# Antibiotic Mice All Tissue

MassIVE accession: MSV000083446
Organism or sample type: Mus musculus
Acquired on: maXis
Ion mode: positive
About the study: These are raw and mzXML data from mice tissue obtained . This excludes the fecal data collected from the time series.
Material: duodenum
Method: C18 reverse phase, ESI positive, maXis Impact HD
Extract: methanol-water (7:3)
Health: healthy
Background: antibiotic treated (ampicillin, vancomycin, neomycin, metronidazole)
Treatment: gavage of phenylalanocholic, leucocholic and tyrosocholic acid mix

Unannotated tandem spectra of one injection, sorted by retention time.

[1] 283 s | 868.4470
m/z 535.2805; 100 / 553.2919; 63 / 462.2647; 40 / 536.2835; 36 / 480.2773; 25 / 463.2645; 22 / 554.3013; 20 / 454.2281; 19 / 610.3156; 19 / 436.2177; 19 / 498.2902; 16 / 481.2794; 15 / 700.3635; 14 / 464.2615; 11 / 143.1159; 9 / 263.1364; 8 / 611.3269; 8 / 274.1018; 8

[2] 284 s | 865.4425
m/z 436.2170; 100 / 535.2808; 88 / 462.2610; 57 / 454.2238; 39 / 337.2461; 37 / 536.2832; 35 / 295.1400; 34 / 437.2101; 30 / 463.2618; 26 / 129.1002; 24 / 553.2941; 24 / 136.0740; 23 / 256.1308; 21 / 120.0763; 21 / 229.1532; 20 / 376.2202; 19 / 212.0995; 19 / 314.1462; 19

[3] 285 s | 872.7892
m/z 316.1854; 100 / 317.1901; 24 / 462.2690; 22 / 463.2536; 18 / 229.1497; 12 / 480.2745; 11 / 120.0793; 11 / 520.2698; 10 / 185.0906; 8 / 337.2487; 8 / 481.2789; 7 / 318.1856; 6 / 498.2835; 6 / 219.1326; 6 / 317.1516; 5 / 807.3943; 4 / 265.1523; 4 / 126.0208; 4

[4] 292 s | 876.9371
m/z 374.2012; 100 / 401.1628; 96 / 445.2355; 82 / 285.1520; 79 / 500.2288; 60 / 330.1268; 58 / 520.3058; 47 / 161.0898; 39 / 402.1604; 38 / 797.4045; 29 / 260.1606; 28 / 587.2573; 26 / 446.2500; 25 / 805.3757; 25 / 356.1877; 21 / 716.3063; 19 / 480.2706; 18 / 375.2020; 18

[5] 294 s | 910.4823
m/z 429.2678; 100 / 522.3281; 39 / 430.2732; 36 / 245.1835; 28 / 910.4843; 19 / 504.3105; 17 / 462.2733; 17 / 120.0794; 14 / 280.1643; 13 / 523.3218; 13 / 576.3237; 12 / 498.2740; 11 / 559.3544; 10 / 580.3299; 10 / 427.2385; 10 / 500.2424; 10 / 792.4117; 10 / 578.3099; 9

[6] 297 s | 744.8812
m/z 147.0757; 100 / 488.2496; 67 / 260.1592; 65 / 130.0484; 26 / 489.2588; 25 / 185.1643; 18 / 261.1595; 10 / 342.1850; 10 / 86.0948; 9 / 328.1811; 8 / 337.2552; 8 / 462.2632; 7 / 148.0801; 7 / 243.1272; 7 / 120.0782; 7 / 213.1593; 6 / 490.2589; 6 / 229.0971; 6

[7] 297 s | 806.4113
m/z 272.1596; 100 / 197.1297; 20 / 462.2619; 19 / 260.1027; 13 / 401.1616; 13 / 480.2746; 12 / 464.2780; 12 / 245.1317; 11 / 273.1633; 10 / 259.0980; 10 / 183.1055; 9 / 229.1575; 9 / 314.1192; 9 / 246.1426; 8 / 102.0545; 8 / 520.2625; 8 / 226.1170; 8 / 173.0889; 7

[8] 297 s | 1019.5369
m/z 464.2776; 100 / 517.3291; 56 / 482.2846; 53 / 483.2929; 38 / 516.3011; 38 / 465.2812; 35 / 522.2742; 35 / 462.2737; 24 / 999.5944; 23 / 500.2962; 21 / 498.2871; 19 / 480.2794; 16 / 466.3109; 16 / 1015.5918; 16 / 1017.5900; 14 / 499.2849; 14 / 481.2484; 13 / 504.2712; 13

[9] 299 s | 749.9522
m/z 464.2821; 100 / 465.2859; 29 / 482.2915; 27 / 483.2939; 9 / 466.2842; 6 / 500.3038; 5 / 484.2975; 2 / 339.2658; 2 / 467.2785; 2 / 501.3085; 1 / 201.1618; 1 / 462.2663; 1 / 215.1347; 1

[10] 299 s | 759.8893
m/z 464.2838; 100 / 482.2938; 32 / 522.2883; 29 / 465.2881; 26 / 523.2911; 13 / 466.2831; 10 / 498.2875; 9 / 483.2991; 9 / 462.2704; 8 / 504.2694; 7 / 500.2955; 7 / 480.2750; 7 / 484.2969; 6 / 300.1588; 5 / 505.2833; 5 / 517.3268; 5 / 524.3040; 5 / 316.1667; 4

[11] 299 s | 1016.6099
m/z 464.2819; 100 / 482.2932; 57 / 465.2838; 31 / 522.2863; 26 / 500.3040; 17 / 483.2954; 17 / 480.2774; 16 / 462.2645; 14 / 498.2894; 10 / 466.2891; 10 / 517.3317; 9 / 999.6080; 7 / 1000.6017; 5 / 523.3000; 5 / 516.2961; 5 / 463.2697; 4 / 501.3065; 4 / 480.2267; 4

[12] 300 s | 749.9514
m/z 464.2818; 100 / 482.2912; 29 / 465.2844; 27 / 466.2798; 9 / 483.2967; 7 / 500.3043; 6 / 484.2905; 2 / 467.2878; 2 / 462.2666; 2 / 339.2681; 1 / 482.2177; 1 / 463.2663; 1

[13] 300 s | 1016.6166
m/z 464.2824; 100 / 482.2946; 51 / 465.2870; 31 / 522.2931; 18 / 500.3041; 18 / 480.2784; 17 / 483.3000; 16 / 498.2906; 14 / 462.2694; 13 / 466.2899; 9 / 523.2930; 7 / 501.3160; 6 / 999.5922; 6 / 504.2814; 6 / 499.2863; 5 / 481.2883; 5 / 484.3049; 5 / 999.6350; 5

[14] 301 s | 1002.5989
m/z 464.2829; 100 / 465.2863; 33 / 482.2942; 29 / 466.2856; 10 / 483.2971; 9 / 500.3039; 6 / 484.2972; 3 / 467.2878; 2 / 501.3064; 2 / 999.5928; 2 / 1000.6078; 1 / 462.2700; 1 / 339.2694; 1

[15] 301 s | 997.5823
m/z 464.2811; 100 / 482.2918; 33 / 465.2840; 25 / 500.3015; 9 / 483.2957; 8 / 466.2846; 6 / 501.3042; 3 / 462.2687; 2 / 484.2954; 2 / 339.2664; 1 / 498.2809; 1

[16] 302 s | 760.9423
m/z 464.2832; 100 / 482.2901; 54 / 465.2869; 44 / 522.2795; 43 / 475.1721; 42 / 299.1399; 22 / 480.2701; 16 / 523.2914; 14 / 500.3074; 12 / 483.2928; 10 / 498.2926; 10 / 462.2695; 9 / 476.1774; 9 / 466.2685; 9 / 516.2902; 8 / 120.0807; 7 / 263.1411; 6 / 486.2502; 6

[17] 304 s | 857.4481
m/z 516.2842; 100 / 204.0976; 83 / 464.2794; 65 / 385.2422; 59 / 446.2234; 41 / 333.1419; 35 / 133.0595; 33 / 517.2842; 28 / 272.1571; 23 / 465.2826; 19 / 518.2727; 16 / 816.4083; 16 / 243.1319; 15 / 482.2942; 15 / 498.2700; 14 / 357.2466; 13 / 417.2184; 12 / 254.1496; 12

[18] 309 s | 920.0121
m/z 230.1132; 100 / 301.1528; 81 / 302.1572; 14 / 480.2791; 14 / 578.3027; 13 / 231.1156; 13 / 502.2967; 11 / 498.2834; 10 / 571.3047; 10 / 462.2644; 9 / 589.3173; 9 / 431.2792; 8 / 413.2144; 7 / 713.3904; 7 / 132.1047; 7 / 169.0987; 7 / 215.1389; 7 / 497.2872; 6

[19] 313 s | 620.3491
m/z 540.0068; 100 / 477.9922; 55 / 558.0165; 38 / 475.9919; 29 / 393.9741; 25 / 455.9869; 24 / 229.0990; 24 / 201.1072; 18 / 415.9699; 17 / 331.9484; 12 / 541.0125; 12 / 413.9753; 11 / 342.1867; 10 / 290.9214; 8 / 351.9576; 7 / 291.9373; 7 / 539.9232; 7 / 269.9373; 7

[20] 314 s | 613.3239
m/z 173.1293; 100 / 201.1239; 70 / 217.0826; 31 / 129.1001; 21 / 229.1111; 15 / 159.0894; 12 / 86.0964; 10 / 120.0789; 9 / 230.0789; 9 / 244.1499; 9 / 235.1018; 9 / 215.1382; 8 / 218.0846; 8 / 161.1303; 7 / 189.0855; 7 / 327.1268; 7 / 174.1300; 7 / 201.0933; 7

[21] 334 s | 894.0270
m/z 279.1293; 100 / 280.1362; 13 / 120.0795; 11 / 392.2188; 9 / 266.1579; 8 / 86.0956; 8 / 464.2737; 8 / 464.2074; 8 / 478.2406; 8 / 187.0961; 7 / 227.0769; 7 / 201.1144; 7 / 474.2028; 7 / 886.1211; 7 / 486.2267; 7 / 243.1362; 7 / 692.3983; 7 / 427.2234; 7

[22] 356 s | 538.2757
m/z 184.0686; 100 / 124.9969; 24 / 104.1047; 23 / 148.0025; 17 / 136.0728; 10 / 202.0105; 10 / 171.0721; 9 / 479.2080; 8 / 437.7167; 8 / 105.1104; 7 / 242.1499; 7 / 189.1278; 7 / 241.1369; 7 / 65.0860; 7 / 175.1017; 7 / 484.2693; 7 / 105.0555; 6 / 142.0411; 6

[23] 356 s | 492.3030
m/z 184.0720; 100 / 104.1074; 23 / 156.0766; 18 / 110.0720; 16 / 185.0750; 5 / 135.1148; 4 / 124.9971; 4 / 249.0950; 4 / 197.1653; 4 / 227.1181; 3 / 118.0842; 3 / 129.1015; 3 / 175.1175; 3 / 212.1434; 3 / 315.1628; 3 / 119.0828; 3 / 185.0562; 3 / 129.0640; 3

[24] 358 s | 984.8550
m/z 215.1364; 100 / 216.1377; 17 / 216.1012; 12 / 357.1241; 9 / 450.2282; 8 / 557.2586; 7 / 246.1020; 7 / 469.3053; 7 / 373.2142; 6 / 442.2424; 5 / 335.2090; 5 / 319.1966; 5 / 462.2608; 5 / 223.1366; 5 / 188.1533; 5 / 201.0739; 5 / 136.0741; 4 / 498.2509; 4

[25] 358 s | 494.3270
m/z 156.0746; 100 / 110.0693; 60 / 184.0689; 48 / 209.0953; 9 / 171.1138; 8 / 146.9841; 8 / 136.0785; 8 / 174.1030; 8 / 187.1403; 8 / 403.2186; 8 / 227.1136; 7 / 124.9945; 7 / 313.1232; 7 / 120.0860; 6 / 185.9208; 6 / 157.1336; 6 / 274.9566; 6 / 167.0805; 6

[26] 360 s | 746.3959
m/z 437.1866; 100 / 415.2051; 96 / 215.1310; 18 / 119.0821; 15 / 281.1343; 13 / 397.2051; 13 / 416.2133; 12 / 432.2256; 12 / 438.1883; 10 / 129.1025; 9 / 217.1229; 8 / 213.0848; 8 / 709.3588; 8 / 480.2614; 8 / 369.2551; 7 / 133.0567; 6 / 284.1458; 6 / 573.2576; 6

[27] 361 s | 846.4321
m/z 415.2102; 100 / 119.0836; 78 / 437.1880; 55 / 281.1337; 39 / 135.0792; 28 / 416.2142; 22 / 120.0826; 11 / 147.0645; 11 / 86.0961; 11 / 185.1203; 9 / 129.0999; 8 / 187.1056; 7 / 185.0889; 6 / 381.1997; 6 / 344.2002; 6 / 131.0822; 5 / 626.3386; 5 / 240.1363; 5

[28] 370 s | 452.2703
m/z 311.2523; 100 / 312.2562; 32 / 280.2577; 28 / 95.0845; 12 / 109.0973; 11 / 135.1158; 9 / 121.0995; 9 / 83.0833; 8 / 98.9838; 7 / 97.0642; 5 / 155.0094; 5 / 281.2570; 5 / 122.1007; 5 / 81.0639; 5 / 237.2142; 5 / 177.1562; 4 / 219.2076; 4 / 107.0841; 4

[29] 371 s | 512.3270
m/z 184.0697; 100 / 104.1048; 31 / 124.9994; 12 / 86.0964; 11 / 512.3328; 9 / 258.1088; 6 / 185.0682; 6 / 165.0228; 4 / 129.1035; 3 / 166.0632; 3 / 133.0574; 3 / 227.1715; 3 / 189.0223; 3 / 435.2448; 2 / 214.1547; 2 / 137.1014; 2 / 118.0725; 2 / 161.1311; 2

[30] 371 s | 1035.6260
m/z 518.3178; 100 / 1035.6202; 35 / 540.3026; 23 / 519.3202; 18 / 541.2960; 14 / 337.2607; 11 / 452.2625; 9 / 418.3268; 7 / 520.3326; 7 / 542.3172; 6 / 338.2652; 6 / 549.2250; 6 / 1033.6266; 5 / 522.2658; 5 / 564.2951; 5 / 361.2741; 4 / 399.3152; 4 / 132.0955; 4

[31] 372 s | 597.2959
m/z 337.2676; 100 / 155.0078; 31 / 338.2690; 22 / 98.9808; 13 / 261.0361; 13 / 263.2351; 9 / 95.0845; 8 / 104.1048; 7 / 245.2222; 7 / 173.0184; 6 / 335.0658; 6 / 109.0996; 6 / 135.1148; 5 / 184.0696; 5 / 149.1293; 5 / 319.2538; 5 / 123.1164; 5 / 339.2705; 4

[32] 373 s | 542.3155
m/z 184.0692; 100 / 104.1064; 30 / 481.2221; 23 / 185.0725; 11 / 146.9778; 11 / 124.9959; 8 / 207.9972; 6 / 482.2223; 6 / 542.3079; 6 / 86.0946; 4 / 335.2535; 4 / 540.2903; 3 / 483.2269; 3 / 121.0920; 2 / 95.0821; 2 / 176.9851; 2 / 223.1014; 2 / 473.1538; 2

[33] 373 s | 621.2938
m/z 539.9993; 100 / 361.2636; 53 / 477.9863; 42 / 558.0103; 39 / 455.9784; 24 / 475.9898; 24 / 415.9698; 23 / 393.9618; 23 / 362.2727; 19 / 619.2823; 19 / 337.2629; 19 / 413.9686; 18 / 283.0140; 17 / 155.0082; 16 / 203.1765; 15 / 540.9979; 15 / 261.0334; 14 / 443.3355; 13

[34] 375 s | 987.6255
m/z 494.3173; 100 / 495.3189; 25 / 987.6285; 16 / 104.1046; 9 / 184.0708; 8 / 496.3282; 6 / 476.3037; 3 / 597.4136; 3 / 508.3340; 2 / 516.3009; 2

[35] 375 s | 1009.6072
m/z 516.2991; 100 / 494.3174; 62 / 517.3033; 42 / 495.3165; 30 / 104.1055; 28 / 1009.6013; 19 / 184.0724; 19 / 518.3171; 18 / 457.2201; 13 / 519.3156; 9 / 494.2668; 6 / 147.0733; 5 / 509.3592; 4 / 133.0565; 4 / 256.0909; 4 / 480.2645; 4 / 621.3004; 4 / 105.1060; 3

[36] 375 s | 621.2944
m/z 539.9974; 100 / 477.9808; 44 / 558.0102; 36 / 455.9723; 31 / 393.9615; 25 / 361.2675; 22 / 475.9839; 19 / 415.9679; 17 / 541.0018; 15 / 413.9702; 13 / 283.0169; 13 / 351.9525; 13 / 129.0519; 11 / 176.9923; 10 / 619.2757; 10 / 265.0025; 10 / 187.1364; 8 / 353.9458; 8

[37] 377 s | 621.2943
m/z 539.9988; 100 / 477.9822; 31 / 558.0129; 31 / 393.9640; 22 / 415.9611; 18 / 455.9793; 17 / 413.9733; 16 / 475.9850; 13 / 541.0008; 10 / 289.9446; 10 / 361.2646; 9 / 362.2694; 7 / 337.2674; 7 / 245.9336; 6 / 619.2864; 6 / 395.9582; 6 / 457.9736; 6 / 189.1628; 6

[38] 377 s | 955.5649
m/z 337.2684; 100 / 478.2856; 30 / 338.2714; 22 / 479.2885; 8 / 339.2725; 2 / 306.2791; 2 / 198.0468; 1 / 480.2911; 1 / 460.2774; 1

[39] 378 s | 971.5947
m/z 494.3180; 100 / 495.3240; 28 / 337.2668; 13 / 104.1060; 10 / 184.0720; 7 / 338.2779; 6 / 120.0788; 4 / 496.3106; 3 / 476.3003; 3 / 361.2665; 3 / 129.0987; 3 / 136.0731; 3 / 259.0893; 3 / 516.2911; 3 / 185.0691; 3 / 244.0866; 3 / 951.5167; 3 / 457.2195; 2

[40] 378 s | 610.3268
m/z 337.2701; 100 / 158.0790; 69 / 176.0894; 39 / 338.2726; 28 / 140.0703; 24 / 122.0596; 21 / 220.0302; 16 / 538.2856; 10 / 276.0598; 8 / 557.3277; 7 / 339.2766; 7 / 294.0656; 7 / 539.2929; 6 / 109.0971; 6 / 98.0590; 5 / 556.3107; 5 / 81.0692; 5 / 86.0593; 4

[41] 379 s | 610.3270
m/z 337.2680; 100 / 158.0785; 56 / 140.0695; 33 / 176.0879; 30 / 122.0578; 20 / 338.2710; 16 / 220.0372; 13 / 538.2979; 11 / 556.2940; 10 / 137.0548; 9 / 294.0702; 9 / 276.0632; 5 / 159.0801; 5 / 263.2336; 4 / 539.2844; 4 / 337.2064; 4 / 123.1160; 4 / 138.0625; 3

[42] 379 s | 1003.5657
m/z 361.2672; 100 / 502.2866; 37 / 362.2720; 26 / 503.2954; 13 / 385.2672; 13 / 337.2722; 9 / 526.2867; 5 / 363.2754; 3 / 386.2723; 3 / 216.0604; 3 / 502.2128; 3 / 524.2797; 3 / 500.2756; 2 / 203.1775; 2 / 330.2871; 2 / 187.1492; 2 / 504.2963; 2 / 478.2883; 2

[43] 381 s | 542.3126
m/z 146.9790; 100 / 337.2682; 45 / 483.2393; 23 / 184.0697; 17 / 338.2730; 11 / 484.2434; 6 / 86.0943; 5 / 542.3093; 5 / 95.0852; 4 / 240.0943; 4 / 109.0994; 4 / 359.2444; 3 / 104.1058; 3 / 121.0992; 3 / 147.9840; 3 / 473.1937; 3 / 161.1299; 2 / 263.2308; 2

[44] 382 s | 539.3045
m/z 483.2375; 100 / 146.9781; 75 / 184.0689; 45 / 337.2661; 40 / 86.0940; 11 / 240.0939; 10 / 359.2500; 10 / 104.1044; 9 / 473.1823; 6 / 484.2404; 5 / 338.2679; 5 / 371.1722; 3 / 177.1626; 3 / 539.3085; 3 / 123.1088; 3 / 185.0736; 2 / 510.2870; 2 / 137.1319; 2

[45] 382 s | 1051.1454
m/z 478.2831; 100 / 569.3325; 44 / 568.3300; 43 / 520.3315; 36 / 479.2888; 35 / 521.3340; 28 / 545.3341; 27 / 544.3274; 24 / 184.0704; 22 / 570.3337; 19 / 522.3354; 12 / 526.2805; 12 / 546.3315; 11 / 1049.6278; 9 / 460.2758; 9 / 566.3059; 8 / 337.2650; 7 / 571.3362; 6

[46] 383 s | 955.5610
m/z 478.2838; 100 / 337.2669; 40 / 479.2855; 23 / 460.2740; 18 / 338.2704; 8 / 184.0712; 5 / 461.2760; 4 / 480.2925; 3 / 306.2719; 3 / 216.0622; 3 / 482.3139; 3 / 520.3331; 3 / 417.2357; 2 / 263.2298; 2 / 198.0486; 1 / 155.0038; 1

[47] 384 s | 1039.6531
m/z 184.0699; 100 / 520.3304; 66 / 544.3284; 20 / 521.3340; 19 / 1039.6559; 12 / 566.3065; 11 / 568.3321; 6 / 185.0725; 6 / 522.3334; 5 / 542.3125; 4 / 478.2838; 4 / 494.3139; 4 / 545.3285; 3 / 1037.6565; 3 / 502.3272; 2 / 526.2894; 2 / 495.3281; 2 / 104.1042; 2

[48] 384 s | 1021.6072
m/z 544.3304; 100 / 184.0697; 97 / 520.3309; 54 / 545.3325; 27 / 521.3339; 17 / 185.0737; 7 / 546.3377; 4 / 542.3130; 4 / 526.2904; 4 / 522.3354; 3 / 502.2827; 3 / 520.2633; 3 / 494.3160; 2 / 524.2691; 2 / 478.2778; 2 / 548.2768; 2 / 568.3321; 2 / 502.3207; 1

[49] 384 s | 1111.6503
m/z 184.0694; 100 / 544.3299; 70 / 568.3280; 67 / 1111.6543; 23 / 569.3300; 23 / 545.3287; 20 / 590.3107; 9 / 546.3408; 6 / 566.3121; 6 / 567.3256; 4 / 502.2719; 3 / 570.3379; 3 / 544.2522; 3 / 582.3483; 3 / 526.2767; 3 / 478.2781; 3 / 185.0718; 3 / 104.1065; 2

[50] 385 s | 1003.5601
m/z 502.2848; 100 / 361.2680; 31 / 503.2898; 22 / 478.2834; 20 / 526.2831; 19 / 484.2729; 12 / 527.2806; 9 / 500.2663; 7 / 184.0735; 6 / 485.2773; 5 / 385.2635; 5 / 337.2652; 5 / 504.2948; 5 / 508.2761; 5 / 479.2881; 4 / 362.2737; 4 / 460.2735; 4 / 524.2791; 4

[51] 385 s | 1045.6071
m/z 184.0699; 100 / 544.3292; 78 / 520.3333; 38 / 568.3300; 29 / 545.3391; 17 / 542.3189; 15 / 521.3339; 14 / 548.2627; 10 / 566.3134; 9 / 185.0763; 8 / 524.2682; 7 / 478.2847; 6 / 337.2701; 5 / 522.3421; 5 / 526.2731; 5 / 549.2701; 5 / 567.3087; 5 / 313.2729; 4

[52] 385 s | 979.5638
m/z 502.2801; 100 / 478.2835; 86 / 503.2895; 31 / 361.2644; 30 / 484.2791; 29 / 337.2727; 26 / 460.2613; 22 / 479.2912; 20 / 184.0697; 17 / 337.2325; 13 / 500.2708; 11 / 526.2729; 11 / 363.2679; 9 / 485.2671; 9 / 187.1065; 7 / 503.1712; 7 / 531.2582; 7 / 544.3394; 7

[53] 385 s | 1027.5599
m/z 526.2865; 100 / 520.3337; 85 / 184.0702; 81 / 502.2863; 63 / 527.2905; 41 / 524.2711; 36 / 385.2672; 30 / 361.2687; 28 / 521.3304; 23 / 503.2884; 22 / 337.2689; 21 / 484.2683; 19 / 544.3316; 17 / 216.0580; 14 / 548.2697; 13 / 525.2613; 12 / 522.3153; 10 / 481.2379; 10

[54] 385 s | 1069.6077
m/z 568.3318; 100 / 184.0712; 100 / 544.3296; 53 / 502.2839; 31 / 542.3145; 31 / 545.3260; 26 / 313.2698; 24 / 566.3133; 23 / 590.3085; 15 / 569.3395; 15 / 520.3293; 12 / 361.2668; 11 / 500.2694; 10 / 591.3076; 10 / 521.3427; 8 / 184.0452; 8 / 494.3187; 8 / 543.3190; 7

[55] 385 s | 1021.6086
m/z 520.3303; 100 / 184.0684; 36 / 521.3363; 22 / 542.3197; 12 / 544.3312; 11 / 313.2756; 10 / 543.3151; 5 / 337.2635; 5 / 568.3339; 5 / 104.1098; 4 / 502.2921; 4 / 522.3400; 3 / 484.2787; 3 / 545.3265; 3 / 502.3311; 3 / 524.2646; 2 / 314.2639; 2 / 228.1565; 2

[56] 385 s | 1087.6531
m/z 520.3318; 100 / 184.0704; 51 / 568.3301; 48 / 521.3345; 32 / 104.1048; 27 / 1087.6490; 23 / 542.3139; 19 / 566.3146; 15 / 569.3382; 15 / 544.3284; 11 / 590.2961; 10 / 313.2625; 10 / 567.3157; 9 / 502.3010; 8 / 555.2850; 7 / 520.2740; 7 / 185.0766; 6 / 503.2791; 5

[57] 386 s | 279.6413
m/z 184.0688; 100 / 216.9707; 43 / 104.1049; 38 / 112.9867; 32 / 124.9976; 23 / 136.9272; 17 / 172.9495; 16 / 130.9984; 15 / 185.0690; 14 / 181.0234; 13 / 198.9628; 12 / 244.0168; 11 / 154.9393; 11 / 118.9141; 10 / 162.9440; 10 / 86.0956; 10 / 228.9688; 9 / 190.9540; 9

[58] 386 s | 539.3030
m/z 483.2385; 100 / 104.1051; 69 / 484.2448; 7 / 146.9784; 7 / 502.3228; 6 / 184.0673; 5 / 337.2659; 5 / 473.1869; 3 / 240.0946; 2 / 539.3048; 2 / 499.1992; 2 / 502.2576; 2 / 483.1517; 2 / 86.0974; 2 / 503.3304; 2 / 105.1084; 1 / 338.2679; 1 / 510.2707; 1

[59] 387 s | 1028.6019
m/z 520.3314; 100 / 184.0723; 23 / 521.3331; 18 / 542.3012; 10 / 104.1038; 10 / 508.3348; 9 / 521.2852; 6 / 522.3368; 6 / 523.3356; 6 / 185.0674; 5 / 545.3359; 4 / 543.3104; 4 / 520.2404; 3 / 509.3380; 3 / 568.3247; 3 / 314.1342; 3 / 104.0889; 2 / 223.0736; 2

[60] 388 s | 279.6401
m/z 184.0687; 100 / 228.9747; 33 / 130.9974; 26 / 124.9983; 25 / 112.9863; 24 / 162.9441; 22 / 104.1045; 22 / 210.9630; 18 / 172.9482; 13 / 149.0089; 12 / 118.9168; 12 / 98.9818; 11 / 240.0923; 10 / 95.0800; 9 / 254.9830; 8 / 154.9381; 8 / 136.9243; 8 / 216.9709; 8
